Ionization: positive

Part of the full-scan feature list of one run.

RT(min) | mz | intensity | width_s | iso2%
3.27 | 107.070 | 7.1e0 | 5 | -
3.28 | 112.018 | 1.1e1 | 9 | -
3.28 | 139.964 | 1.1e1 | 4 | -
3.29 | 111.986 | 1.4e1 | 6 | -
3.29 | 159.961 | 6.4e0 | 3 | -
3.30 | 186.960 | 2.6e1 | 11 | -
3.30 | 182.985 | 1.8e1 | 6 | -
3.31 | 374.230 | 2.5e1 | 2 | -
3.31 | 383.105 | 1.6e1 | 3 | -
3.32 | 277.125 | 1.5e1 | 4 | -
3.33 | 169.052 | 1.6e1 | 3 | -
3.34 | 227.171 | 2.1e1 | 3 | -
3.34 | 139.027 | 5.1e0 | 4 | -
3.35 | 568.292 | 2.1e1 | 4 | -
3.35 | 589.238 | 9.1e0 | 2 | -
3.35 | 156.001 | 6.5e0 | 4 | -
3.36 | 195.065 | 2.4e1 | 6 | -
3.37 | 386.084 | 4.3e1 | 4 | -
3.37 | 826.095 | 3.7e1 | 3 | -
3.37 | 409.085 | 2.3e1 | 4 | -
3.37 | 481.024 | 1.6e1 | 4 | -
3.37 | 179.072 | 1.0e1 | 3 | -
3.37 | 439.999 | 2.0e1 | 3 | -
3.37 | 485.117 | 1.9e1 | 3 | -
3.37 | 425.057 | 1.5e1 | 3 | -
3.37 | 127.042 | 1.2e1 | 3 | -
3.38 | 500.062 | 3.8e1 | 3 | -
3.38 | 626.150 | 7.1e0 | 3 | -
3.39 | 102.094 | 2.6e1 | 19 | -
3.40 | 389.242 | 2.1e1 | 3 | -
3.40 | 241.889 | 9.1e0 | 5 | -
3.41 | 249.167 | 2.7e1 | 3 | -
3.41 | 112.014 | 1.3e1 | 8 | -
3.41 | 556.242 | 6.1e0 | 5 | -
3.42 | 568.110 | 3.1e1 | 3 | -
3.42 | 138.057 | 9.1e0 | 3 | -
3.43 | 185.988 | 1.8e1 | 5 | -
3.44 | 145.962 | 6.8e0 | 4 | -
3.47 | 128.955 | 3.7e1 | 2 | -
3.47 | 307.179 | 3.7e1 | 3 | -
